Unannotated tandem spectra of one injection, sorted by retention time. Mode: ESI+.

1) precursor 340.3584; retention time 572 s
88.0738 9
111.0503 5
122.0903 7
123.0400 7
126.1301 9
128.1093 14
153.1282 10
154.1545 3
160.1272 5
164.9150 4
164.9891 6
165.0965 10
167.1076 10
186.1810 8
199.7851 3
203.0306 5
207.0977 6
219.2109 10
229.2451 5
230.1742 5
240.2294 5
255.1557 7
273.0761 5
320.3363 5
338.2928 7
338.3440 13
338.3696 6
340.3574 100

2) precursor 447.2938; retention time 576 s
149.0979 10
161.1000 8
165.1059 7
169.0471 8
231.1403 9
235.1327 8
260.1798 8
261.1567 9
277.0987 8
293.1686 9
298.2167 8
303.2386 8
309.1679 8
347.1486 10
359.2995 9
371.2801 11
374.2774 8
375.2137 8
375.2445 11
385.3084 9
387.2146 8
391.2220 8
427.2760 8
429.2224 8
429.3667 8
445.2617 12
445.3552 40
447.2899 100

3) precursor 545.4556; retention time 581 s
111.0033 17
120.9931 15
191.1041 13
191.1784 11
205.1943 12
263.1639 19
291.2238 11
293.2141 12
317.2621 11
335.2827 14
405.1321 13
429.3202 13
433.3203 13
444.3943 13
457.4398 24
458.4507 12
459.4023 13
459.4311 15
487.4167 14
502.4990 15
503.5062 12
525.4323 12
525.9799 13
527.4435 26
542.4257 16
542.5609 14
543.4326 34
545.4525 100

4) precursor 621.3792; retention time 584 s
123.1103 51
128.9596 51
155.0722 64
166.0846 64
199.1211 57
216.0275 53
216.9343 62
221.1861 66
226.9507 87
252.0867 81
353.3588 51
359.1930 66
361.0967 60
377.2024 84
446.2331 57
449.3286 63
475.4155 55
507.2958 57
541.5483 60
553.3112 80
553.3731 67
557.4455 52
574.3649 56
585.8603 60
618.4440 100
619.3899 91
619.4661 95
619.7706 69

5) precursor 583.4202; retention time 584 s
111.0856 6
158.9638 7
161.0573 21
167.1071 5
173.0273 6
179.0682 30
180.0710 9
207.0656 14
221.1111 5
225.0744 100
226.0824 20
226.9491 6
243.9281 5
264.1205 6
281.1362 9
330.1667 6
331.2127 5
417.3729 6
433.4189 6
447.2943 8
483.3772 6
513.4227 6
521.2423 8
522.5837 6
527.4477 6
549.3435 6
581.3771 8
581.4190 6

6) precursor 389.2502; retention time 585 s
93.0718 7
123.1148 8
133.1014 7
138.0911 6
149.0253 6
150.1963 6
170.9887 7
181.0832 9
184.8941 6
193.0761 7
235.1280 7
252.1311 10
257.1172 6
279.1208 6
281.2062 7
289.2059 6
291.1893 6
295.1834 6
299.1910 7
305.0896 6
329.2055 6
329.2452 7
331.2527 7
333.1725 6
367.7726 6
387.1946 6
387.2325 13
389.2494 100

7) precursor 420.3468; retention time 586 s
114.0913 40
115.1010 27
121.0983 30
122.0577 100
142.0560 41
161.8242 25
165.0863 26
174.9022 26
181.0837 26
217.0855 25
222.9159 29
235.1286 27
237.1135 30
247.1631 27
253.1072 28
271.1685 26
280.3066 26
303.1432 28
310.2468 27
317.2115 27
321.2454 28
335.2175 54
360.3224 35
375.2566 26
402.2972 29
417.2821 38
418.3384 26
420.3494 34

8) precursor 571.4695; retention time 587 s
137.1295 12
171.1115 12
173.0200 12
179.1471 12
182.1217 12
241.1052 12
273.1584 12
277.1333 14
305.2017 13
310.1241 12
320.1974 13
321.3274 14
323.3070 15
467.7968 14
501.4284 14
504.4503 14
507.2946 12
515.3634 14
517.3887 13
534.3302 13
535.8218 15
568.3801 13
568.8990 14
569.3096 14
569.3467 14
569.4513 46
569.4993 17
571.4675 100

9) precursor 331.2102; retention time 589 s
122.1011 15
123.0397 18
123.0817 14
133.1061 13
134.1161 12
159.9909 2
175.1151 13
177.0192 14
179.1813 12
185.1257 12
187.1542 14
203.0954 12
203.1465 13
209.1618 12
215.1160 15
255.1202 12
255.1616 13
273.2203 14
274.1455 7
294.7017 11
301.1464 12
316.2946 9
317.9037 10
326.9705 9
329.1664 11
331.2095 100

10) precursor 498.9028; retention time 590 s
97.0614 10
101.0587 11
137.0616 11
142.1196 10
158.9609 37
181.0480 96
182.0532 25
196.0662 10
199.0613 23
221.1685 10
226.9510 100
251.1367 10
255.1208 31
375.1301 11
375.2612 12
390.2795 11
404.2868 10
442.2022 14
455.3102 10
489.2327 11
495.5706 13
496.3371 52
496.5565 16
496.9937 12
497.2340 11
497.2769 13
497.3220 21
497.3508 11

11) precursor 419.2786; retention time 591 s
107.0828 14
120.9973 12
123.0419 12
123.0804 23
165.0910 12
171.0252 12
179.0694 12
183.0867 11
193.0871 15
207.1000 11
220.0628 14
235.1402 15
249.1722 12
277.1789 12
287.0909 11
291.1554 14
293.1376 20
299.1807 12
317.1516 13
319.2393 17
321.1482 12
359.1530 15
371.2428 14
373.1895 12
417.2502 45
417.2979 23
417.3753 21
419.2729 100

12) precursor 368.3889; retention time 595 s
116.1043 43
123.0816 35
130.1558 37
133.0945 42
137.0942 36
144.1398 62
155.0400 37
158.1537 86
163.0718 36
171.1241 42
172.1698 100
177.1224 34
184.8874 55
186.1181 35
209.0897 47
219.1425 54
231.1057 36
232.0617 35
236.1270 34
237.1098 45
282.3121 71
284.2886 32
303.1251 34
304.1517 32
324.3448 32
348.2332 36
366.2017 34
368.3892 95

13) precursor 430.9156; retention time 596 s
158.9622 100
162.0643 29
179.1439 20
185.0471 22
203.0641 23
226.9490 25
247.0623 22
249.1439 20
249.1785 20
253.0737 22
261.1735 21
262.2554 20
273.1872 22
288.2386 22
293.1728 30
305.2113 24
316.1599 21
317.2013 22
323.1487 24
328.2240 21
331.1550 20
345.1964 23
345.2461 20
390.3855 28
429.1719 27
429.2194 35
429.2644 53
429.3313 42

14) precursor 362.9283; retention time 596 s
90.9792 12
95.0813 13
123.0794 22
135.0766 14
151.1124 15
158.9622 100
162.0314 13
193.0825 15
219.0866 15
227.9566 16
238.1069 13
239.0599 13
271.1514 14
275.1976 14
277.0497 17
292.0867 13
293.0194 15
295.1766 13
297.1736 15
301.1785 13
305.1730 13
335.1400 15
344.0083 13
345.2102 15
347.2608 13
361.1936 62
361.2317 28
361.2691 59

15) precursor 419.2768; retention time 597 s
93.0756 23
123.1214 26
127.0354 25
150.0256 27
164.0798 27
179.1040 24
195.1002 27
207.1344 24
219.0217 41
219.1013 25
233.1150 25
245.1109 24
245.1701 30
247.1280 26
251.0892 30
282.1081 31
295.1424 24
305.1591 25
315.1556 25
321.1909 24
329.2235 25
349.1465 24
351.1512 25
359.1959 30
417.1874 31
417.2568 41
417.3642 24
419.2738 100

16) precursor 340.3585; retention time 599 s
102.0935 11
103.0936 6
114.0908 5
116.1000 5
128.1022 6
130.1149 5
142.9369 5
156.1448 6
159.1209 5
160.9817 5
164.1181 5
186.1941 7
195.1586 5
200.1871 5
203.0244 5
228.0798 5
229.2264 6
256.2467 5
257.2609 5
259.1478 7
266.1894 5
270.2836 5
282.3121 5
284.2919 11
296.2997 5
315.1875 5
338.3307 5
340.3582 100

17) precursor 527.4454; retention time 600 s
95.0856 11
104.9897 11
138.0607 9
165.0910 10
195.2337 9
203.0385 10
205.0457 10
205.1312 11
268.3076 11
281.1261 10
295.1493 10
320.2286 10
321.2052 10
329.6824 9
364.1972 14
457.3943 12
459.2853 11
460.4247 10
461.2708 11
473.3911 11
489.5186 14
524.5975 13
524.9844 12
525.2906 10
525.3485 45
525.4095 12
525.5906 17
527.4400 100

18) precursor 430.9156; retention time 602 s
135.0556 12
136.1080 13
153.0538 12
158.9641 100
166.8189 14
177.0878 16
179.1091 14
207.0998 15
219.1320 12
226.9493 96
235.1247 14
261.1539 16
272.8548 13
291.2400 15
306.7149 12
315.1695 13
319.1844 14
333.2077 12
345.1669 14
371.2921 15
382.9568 12
397.2179 13
399.2436 12
424.4941 12
429.2569 29
429.3131 30
429.3278 30
429.3445 16

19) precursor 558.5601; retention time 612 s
123.1132 8
135.0010 9
136.0459 9
137.0630 9
153.0547 13
226.9539 12
235.1293 9
275.1622 13
291.1875 8
305.1787 8
312.1964 9
331.2182 14
375.4288 11
456.7959 9
459.4072 11
471.4289 14
487.3671 11
496.1933 10
497.4109 9
499.4551 11
500.4440 11
555.2919 10
555.3679 25
555.4802 21
555.8558 10
556.4847 21
556.5543 9
558.5596 100

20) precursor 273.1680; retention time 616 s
90.0461 4
148.1162 23
176.1411 34
177.1655 29
214.0991 28
215.1196 34
225.1534 17
240.2317 28
273.1708 100

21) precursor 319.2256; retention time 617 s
123.0424 80
147.1175 72
183.0847 55
184.8881 51
184.9774 55
189.1242 71
205.0465 19
205.2033 22
217.1122 57
219.2377 65
221.1574 57
248.1469 49
249.1409 65
252.1479 74
255.1529 62
261.1475 57
290.1759 64
294.3133 57
317.1671 100
317.1990 61
319.2263 81

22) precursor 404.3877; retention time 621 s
123.0413 41
133.9805 52
135.0030 55
135.0816 42
163.0724 65
179.0726 43
193.0712 41
220.0990 40
221.1129 40
226.9458 100
230.1020 38
233.1097 39
234.7292 41
247.1727 47
249.1197 56
255.1559 40
270.0883 48
279.1151 46
290.1011 46
291.1971 40
307.9690 45
331.2105 60
331.2719 43
345.1955 58
345.2360 56
347.1494 74
349.1552 47
402.4062 79

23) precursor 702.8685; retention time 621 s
138.0588 13
139.1460 11
163.1461 13
167.0743 11
181.0811 12
185.1338 12
186.1296 12
195.1343 11
215.1516 15
219.1433 11
226.9512 100
291.2295 19
292.9693 11
294.9343 23
295.0511 11
302.1947 11
335.1849 12
362.9242 16
399.2533 11
430.9120 23
494.5677 30
543.4742 12
601.4971 12
699.5462 17
699.5942 18
700.5215 24
700.6459 16
701.3015 13

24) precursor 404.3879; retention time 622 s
140.1387 63
158.9686 64
163.0700 66
167.0719 67
184.8910 63
207.1010 61
209.0780 61
223.0887 90
229.0919 69
230.1777 61
237.1447 74
259.1619 91
263.1276 63
279.2618 66
287.2609 73
293.1299 99
317.2099 83
327.1951 67
329.1277 80
343.2209 63
345.1664 84
345.2128 73
347.2602 69
348.2312 76
355.1850 89
385.2371 83
389.2359 64
402.4064 100

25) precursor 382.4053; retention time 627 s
107.9659 72
112.1121 33
121.1050 35
123.0401 70
123.1174 43
144.1463 35
148.1234 36
149.1328 37
151.0811 39
158.1508 100
168.0429 46
175.1103 33
186.0889 37
209.1537 34
226.9577 41
252.1983 36
256.1679 37
269.1372 36
281.1771 35
293.1499 43
312.3152 35
315.1779 36
317.2023 36
325.1960 36
342.2324 37
380.2602 33
380.3766 46
382.4044 81

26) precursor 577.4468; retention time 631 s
113.0981 10
123.1149 10
156.8895 12
158.9613 14
167.1485 10
200.1085 10
228.2304 10
235.0520 11
254.2807 16
282.3152 11
295.1859 20
319.1841 12
335.1368 14
335.2352 10
337.2022 10
418.2604 10
421.3025 10
466.3250 11
492.5536 13
509.2953 14
520.5781 14
535.2365 10
538.2447 10
574.4083 11
574.5129 14
575.3418 26
575.4259 25
577.4432 100

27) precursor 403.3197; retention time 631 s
97.0713 43
123.0376 36
124.0464 42
132.9960 40
133.9871 41
198.9895 45
207.1289 36
209.0727 40
223.0968 41
235.1069 52
237.1469 40
249.1882 45
257.1463 59
261.1504 36
273.1823 39
282.1920 36
287.1958 49
314.2028 40
325.1414 45
331.1951 40
331.2313 36
343.2153 38
343.2344 41
345.1873 41
387.2149 45
401.1959 41
401.2937 69
403.3191 100

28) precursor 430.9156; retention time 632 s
71.0903 28
90.9760 48
123.1102 23
137.1127 24
158.9648 100
167.1019 26
172.1095 23
177.1514 30
200.1982 26
207.0970 25
208.1064 30
226.9594 27
249.1302 29
249.1475 25
267.1545 28
299.1391 26
301.1736 28
311.2948 27
316.1314 31
360.1290 25
361.2373 30
364.1990 27
371.1810 32
373.1969 42
413.2274 41
414.2172 25
429.2304 39
429.3272 63

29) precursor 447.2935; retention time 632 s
85.1158 7
106.9513 6
122.0747 6
158.9612 5
165.0499 5
165.0883 7
175.0569 6
178.1276 6
179.0665 6
193.0800 6
226.9508 5
241.1631 6
275.1578 5
283.0916 5
305.0928 6
315.1872 6
345.1903 6
359.2645 5
382.3885 7
385.2043 5
386.2004 6
399.2457 7
445.1878 6
445.2652 24
445.2755 18
445.3060 9
445.3596 21
447.2914 100

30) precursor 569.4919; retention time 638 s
137.0638 8
158.9643 29
164.1533 8
169.0833 8
194.0641 9
226.9499 71
259.1247 9
263.0869 8
268.2906 8
282.3109 13
292.1492 8
313.1546 9
337.2338 11
359.1507 9
375.2792 9
422.1797 9
431.3799 9
459.2627 10
465.5130 11
501.4607 12
502.4597 10
508.4967 10
518.3188 9
521.5774 12
555.4265 8
567.3347 17
567.4626 12
569.4895 100

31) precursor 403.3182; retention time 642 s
123.0398 63
135.0004 64
136.1080 64
160.1395 66
177.1676 59
200.9935 59
202.0672 70
237.0549 56
255.1618 66
261.1342 63
262.1429 63
270.2741 63
273.1579 71
293.2140 61
304.1659 56
305.0934 66
311.1374 61
327.3343 63
331.2063 59
339.2227 61
343.1859 70
343.2486 60
345.1688 74
345.1967 59
387.2432 69
401.2098 66
401.2589 100
401.3168 73

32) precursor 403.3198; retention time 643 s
104.9939 73
111.0837 61
176.0330 51
176.1096 58
179.1042 71
191.1397 44
217.1086 45
249.1128 43
249.1462 55
273.1743 44
283.3203 43
293.1458 49
304.2804 48
305.1737 58
307.1863 45
313.1986 100
331.2041 74
335.2265 49
337.1291 51
343.2265 54
345.0209 47
345.1947 48
347.2538 71
387.2122 45
401.1503 48
401.2284 53
401.3036 100
401.3948 64

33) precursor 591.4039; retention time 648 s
137.0568 31
140.0771 29
224.1082 26
265.1770 44
279.1238 27
285.1346 27
285.2119 28
307.1543 33
307.2310 30
319.1465 32
336.1789 35
349.1360 27
375.1411 29
397.4163 27
400.4495 28
475.2957 28
486.3131 28
526.3346 30
529.4092 51
529.4437 30
530.4206 31
559.0981 33
587.5016 37
588.4169 33
588.5041 35
589.3649 27
589.4460 100
589.5192 49

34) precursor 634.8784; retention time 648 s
109.0247 16
122.0987 21
158.9657 16
165.0871 18
170.0425 17
178.1170 17
226.9510 100
253.1558 16
263.1991 19
277.1866 18
305.1762 23
336.2154 17
349.2067 18
362.9236 34
377.1483 17
391.1928 17
391.2389 23
532.4941 17
565.3447 17
567.3124 29
573.3703 18
610.3522 18
631.4527 20
631.5065 23
631.5578 24
632.4581 20
632.5206 23
633.2939 17

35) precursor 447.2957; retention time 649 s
123.1264 4
127.0726 4
161.1308 4
209.0783 4
279.1276 4
279.1542 4
280.1561 4
292.1583 4
307.1548 4
331.1877 5
338.3287 5
343.0420 4
361.2219 5
373.3090 4
377.3964 4
386.1541 4
387.2880 7
389.3718 4
391.2060 4
433.2702 4
435.8218 4
437.1066 4
445.2351 7
445.2763 14
445.3313 12
445.3462 11
445.3562 19
447.2921 100

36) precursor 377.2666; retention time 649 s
97.0673 28
111.1193 36
123.1060 31
145.1033 36
165.0885 41
179.0721 33
183.0599 36
193.0845 43
207.1347 28
249.1158 28
249.1849 33
261.1544 29
263.1670 25
263.2137 36
275.1615 29
291.1182 29
315.2015 43
319.1416 39
319.1920 29
319.2288 29
321.1977 25
330.3045 34
359.2481 29
361.1878 25
362.2970 28
374.2286 30
375.1928 57
375.2321 100

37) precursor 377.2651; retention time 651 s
123.0928 26
175.0388 32
177.0484 27
181.1208 26
185.9717 24
191.0709 43
209.1158 30
223.0760 26
231.0655 25
235.1256 30
237.1683 29
246.9656 24
265.1062 28
279.1244 25
290.2801 26
299.1589 34
307.1619 27
315.1454 24
315.1892 34
317.1922 32
319.1894 27
321.1235 30
359.2546 28
360.2595 24
374.0478 34
375.2407 100
375.2858 32
377.2628 43

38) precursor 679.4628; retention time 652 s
102.0939 21
130.1584 21
166.0902 25
169.0402 20
203.1043 20
227.9577 21
256.9456 20
275.2049 23
335.2084 20
347.1541 21
354.1983 21
354.3669 21
379.1777 21
389.2546 21
402.3090 24
413.2611 22
423.2877 21
501.4616 21
504.4188 25
523.8188 21
527.2592 21
551.3279 22
607.4061 26
675.6096 21
676.4916 38
677.4348 53
677.5238 50
679.4598 100

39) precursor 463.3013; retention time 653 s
123.0404 23
163.1108 10
177.1446 11
187.1497 12
207.1012 10
233.1102 10
255.0865 10
279.1223 10
289.1398 10
331.1313 11
334.2534 12
363.2479 11
375.3209 11
376.3279 12
377.2706 10
389.2575 17
401.3156 14
405.2562 14
406.2682 12
412.1182 10
424.2017 11
433.2184 11
443.3526 13
460.3833 13
461.2827 50
461.3214 29
461.3638 37
463.3009 100

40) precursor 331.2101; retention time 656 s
107.0890 14
114.0914 7
121.0637 12
123.0824 14
137.0950 12
148.0850 6
181.1244 16
183.0662 11
193.0772 9
219.0908 9
224.1038 14
247.8935 2
252.7587 11
263.1215 6
273.1395 9
274.1338 9
275.1596 9
276.1179 9
279.2555 10
286.1357 9
301.2032 2
329.1605 11
329.1942 11
331.2101 100

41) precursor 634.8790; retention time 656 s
85.9336 7
107.0458 7
123.0423 8
125.1111 13
127.0733 8
137.1346 7
158.9633 21
175.0897 7
226.9521 100
227.9503 19
233.2228 7
275.1443 7
277.2004 7
291.1639 7
326.1882 9
333.2245 7
337.1636 7
362.9337 11
368.2177 8
391.2888 8
448.3069 7
452.5140 8
522.3926 7
631.4712 10
631.5474 12
632.4263 7
632.4910 8
632.5905 10

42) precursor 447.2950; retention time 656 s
106.9469 6
107.9690 7
123.1221 7
129.9024 6
158.9614 12
188.9826 7
193.0883 7
194.0907 9
205.1210 6
207.1012 6
249.1055 7
273.1721 7
276.7963 9
277.9598 7
293.1732 11
319.1834 12
329.2147 7
347.2369 8
349.1682 6
349.2091 6
383.3023 6
387.1697 6
389.3424 7
391.2026 8
445.2783 23
445.3323 33
445.3669 15
447.2954 100

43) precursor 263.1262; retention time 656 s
95.0858 45
128.0579 39
201.1073 49
204.0905 43
219.8616 53
239.8498 100
261.2394 48

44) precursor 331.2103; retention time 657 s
117.0651 13
122.1012 9
131.0112 14
131.9560 6
158.9630 13
168.0865 10
176.0832 11
190.1450 13
195.0949 13
197.1101 14
199.1271 12
203.1012 16
205.1116 10
218.1069 11
240.2619 10
241.2718 9
242.2436 12
247.1190 13
255.1586 11
259.1129 9
261.0645 12
263.1198 13
289.0980 13
289.2063 8
303.1116 7
329.1507 9
329.1870 22
331.2088 100

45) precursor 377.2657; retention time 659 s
95.0853 29
97.0654 26
121.0959 28
125.0949 30
131.0818 36
137.0547 27
144.0003 30
158.9655 36
193.0874 26
203.1608 49
233.1244 34
261.1481 25
263.1669 29
291.2440 24
299.1466 28
303.1878 32
305.2499 25
309.1290 34
309.1710 30
317.1166 31
319.1842 41
358.1645 26
359.2592 39
375.1768 43
375.2251 43
375.2352 90
375.2501 100
377.2635 38

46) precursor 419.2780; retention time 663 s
95.0814 9
123.0420 10
124.0841 9
143.1036 9
158.9655 11
170.1283 9
191.0709 10
230.1135 13
231.1093 12
232.1075 9
233.1163 9
238.1116 11
293.1277 9
303.1566 12
304.1513 11
307.1829 12
317.1697 10
321.2306 10
331.1806 11
357.2310 13
359.2916 10
403.2192 14
417.1508 9
417.1841 10
417.2480 25
417.2968 29
417.3322 12
419.2746 100

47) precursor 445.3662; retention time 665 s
112.1160 34
119.1002 38
137.0594 36
165.0860 32
171.1008 32
175.0388 33
193.2007 35
193.9373 36
209.0871 38
211.1267 33
222.0783 36
237.0886 36
249.1442 32
273.1513 34
276.1199 31
289.1892 34
311.1163 34
323.1061 31
331.1842 31
389.1874 40
389.3014 41
399.2273 47
399.2762 36
401.9094 33
443.2402 57
443.2770 100
443.3206 75
443.3545 57

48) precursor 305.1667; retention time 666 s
123.1149 40
134.1023 60
163.1432 32
170.9629 38
178.1253 48
210.1314 32
221.1065 23
231.1351 41
246.1281 28
247.1126 38
249.1442 29
303.1844 38
305.1650 100

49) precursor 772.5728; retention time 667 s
158.9616 15
175.1255 8
226.9513 65
228.9532 9
255.1561 8
267.1590 10
293.0751 9
294.9403 17
309.2768 9
335.2144 11
362.9246 49
392.2812 13
430.9138 57
433.9679 9
494.5749 20
508.5871 10
519.3605 9
522.5998 16
554.4050 9
557.4976 8
629.4182 9
685.9813 8
769.1219 8
769.5350 9
769.5945 10
769.6445 16
770.6199 10
772.5729 100

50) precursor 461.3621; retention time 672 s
122.0635 30
123.0405 26
138.0676 30
158.9627 29
213.0743 32
231.0621 27
231.1196 39
237.1404 34
243.0616 27
259.0900 29
295.1936 30
305.0964 36
321.1302 30
337.1688 29
347.2495 38
389.2329 54
389.2423 26
389.2581 45
393.1985 44
401.2543 40
401.3078 43
403.3004 29
415.3098 28
458.3770 26
459.2189 28
459.2578 46
459.3335 97
459.4168 100

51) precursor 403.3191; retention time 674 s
151.0244 61
155.1120 40
181.0511 49
199.0006 54
209.0783 46
217.0870 45
221.0738 40
249.1423 58
261.1492 47
268.2915 43
268.3143 44
277.1426 56
280.1328 43
287.1552 40
313.1556 43
313.1944 99
331.2048 79
333.2737 42
335.1730 42
339.1089 41
343.2235 47
345.0023 46
345.2426 40
347.2536 63
349.1849 41
357.2797 42
401.2582 100
401.3004 98

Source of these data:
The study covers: Acropora, Porites
Instrument: maXis
Extract: 70% methanol
Material: coral or algae tissue disc
Health: black reef (iron enriched)
Method: maXis qTOF positive mode
Title: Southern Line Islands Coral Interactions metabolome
